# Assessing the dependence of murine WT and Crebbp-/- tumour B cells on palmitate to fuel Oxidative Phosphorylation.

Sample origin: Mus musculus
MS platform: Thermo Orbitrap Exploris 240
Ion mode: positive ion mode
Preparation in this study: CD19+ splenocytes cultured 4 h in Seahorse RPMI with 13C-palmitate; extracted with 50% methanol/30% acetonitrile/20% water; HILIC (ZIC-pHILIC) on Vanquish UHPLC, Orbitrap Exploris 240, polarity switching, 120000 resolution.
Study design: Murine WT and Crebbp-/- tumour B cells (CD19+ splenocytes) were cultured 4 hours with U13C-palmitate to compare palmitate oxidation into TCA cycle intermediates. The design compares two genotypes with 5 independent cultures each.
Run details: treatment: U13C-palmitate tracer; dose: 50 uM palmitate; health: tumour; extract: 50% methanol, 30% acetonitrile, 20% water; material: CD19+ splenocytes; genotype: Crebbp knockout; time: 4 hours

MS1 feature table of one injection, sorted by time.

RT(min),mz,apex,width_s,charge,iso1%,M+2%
15.38,808.800,9.6e4,4,-,-,-
15.38,819.791,9.4e4,5,-,-,-
15.38,777.799,9.4e4,5,-,-,-
15.38,861.781,8.6e4,5,-,-,-
15.38,735.808,8.1e4,5,-,-,-
15.38,766.808,7.6e4,6,-,-,-
15.38,850.790,7.5e4,6,-,-,-
15.38,746.799,6.6e4,4,-,-,-
15.38,724.817,6.5e4,4,-,-,-
15.38,212.084,5.6e4,24,-,-,-
15.39,692.786,9.4e4,7,-,-,-
15.39,568.785,8.1e4,7,-,-,-
15.39,838.769,6.0e4,6,-,-,-
15.39,714.768,5.6e4,7,-,-,-
15.39,827.777,5.4e4,4,-,-,-
15.39,785.786,5.1e4,5,-,-,-
15.41,440.838,1.8e5,7,-,-,-
15.41,502.839,1.5e5,6,-,-,-
15.41,648.822,1.5e5,6,-,-,-
15.41,732.804,1.3e5,7,-,-,-
15.41,670.804,1.3e5,7,-,-,-
15.41,586.821,1.2e5,6,-,-,-
15.41,816.787,1.2e5,7,-,-,-
15.41,754.786,8.8e4,5,-,-,-
15.41,608.803,8.5e4,6,-,-,-
15.41,502.813,8.0e4,7,-,-,-
15.41,858.777,7.8e4,4,-,-,-
15.41,710.822,6.9e4,7,-,-,-
15.41,630.785,6.7e4,6,-,-,-
15.41,546.803,6.5e4,6,-,-,-
15.41,626.840,6.3e4,7,-,-,-
15.42,290.884,8.4e5,7,-,-,-
15.42,356.856,4.7e5,7,-,-,-
15.42,334.874,3.1e5,7,-,-,-
15.42,396.849,2.6e5,8,-,-,-
15.42,462.820,1.9e5,8,-,-,-
15.42,418.857,1.8e5,7,-,-,-
15.42,542.857,1.6e5,7,-,-,-
15.42,564.839,1.2e5,7,-,-,-
15.42,480.857,1.2e5,7,-,-,-
15.42,524.821,1.1e5,7,-,-,-
15.42,396.874,9.0e4,7,-,-,-
15.42,312.892,9.0e4,8,-,-,-
15.42,292.882,7.7e4,6,-,-,-
15.42,770.760,5.5e4,5,-,-,-
15.42,518.787,5.1e4,5,-,-,-
15.44,250.892,1.1e6,8,1,2,7
15.44,194.118,1.0e6,20,-,-,-
15.44,184.920,7.2e5,8,-,-,-
15.44,412.823,1.9e5,7,-,-,-
15.44,478.794,1.3e5,6,-,-,-
15.44,664.796,1.2e5,6,-,-,-
15.44,518.813,1.2e5,6,-,-,-
15.44,456.812,1.2e5,6,-,-,-
15.44,748.778,1.0e5,5,-,-,-
15.44,686.778,1.0e5,5,-,-,-
15.44,268.902,8.5e4,7,-,-,-
15.44,832.760,7.9e4,5,-,-,-
15.44,602.795,7.0e4,6,-,-,-
15.44,584.759,6.6e4,5,-,-,-
15.44,624.777,6.4e4,5,-,-,-
15.44,224.912,6.3e4,8,-,-,-
15.44,708.760,6.2e4,5,-,-,-
15.44,327.008,5.8e4,138,-,-,-
15.44,186.918,5.3e4,8,-,-,-
15.44,540.795,5.2e4,5,-,-,-
15.46,372.830,2.9e5,6,-,-,-
15.46,212.088,1.3e5,11,-,-,-
15.46,146.926,1.3e5,10,-,-,-
15.46,558.831,1.3e5,7,-,-,-
15.46,764.752,1.1e5,4,-,-,-
15.46,680.770,9.8e4,5,-,-,-
15.46,580.813,9.7e4,6,-,-,-
15.46,412.848,9.2e4,6,-,-,-
15.46,496.831,8.9e4,7,-,-,-
15.46,848.734,6.6e4,4,-,-,-
15.46,308.856,6.5e4,8,-,-,-
15.46,618.769,5.9e4,6,-,-,-
15.46,726.795,5.1e4,7,-,-,-
15.47,266.866,9.3e5,8,1,3,13
15.47,306.858,5.4e5,8,-,-,-
15.47,350.848,2.3e5,7,-,-,-
15.47,428.797,1.4e5,7,-,-,-
15.47,596.788,1.2e5,7,-,-,-
15.47,434.830,1.1e5,7,-,-,-
15.47,494.768,9.7e4,6,-,-,-
15.47,512.805,8.5e4,7,-,-,-
15.47,472.786,8.1e4,6,-,-,-
15.47,702.752,8.0e4,5,-,-,-
15.47,780.726,6.5e4,6,-,-,-
15.47,556.769,5.9e4,4,-,-,-
15.47,284.876,5.1e4,9,-,-,-
15.49,366.822,2.1e5,21,-,-,-
15.49,388.804,1.9e5,7,-,-,-
15.49,574.805,1.4e5,7,-,-,-
15.49,450.804,1.1e5,7,-,-,-
15.49,696.744,9.6e4,7,-,-,-
15.49,202.892,9.4e4,24,-,-,-
15.49,444.771,8.2e4,10,-,-,-
15.49,718.726,8.1e4,5,-,-,-
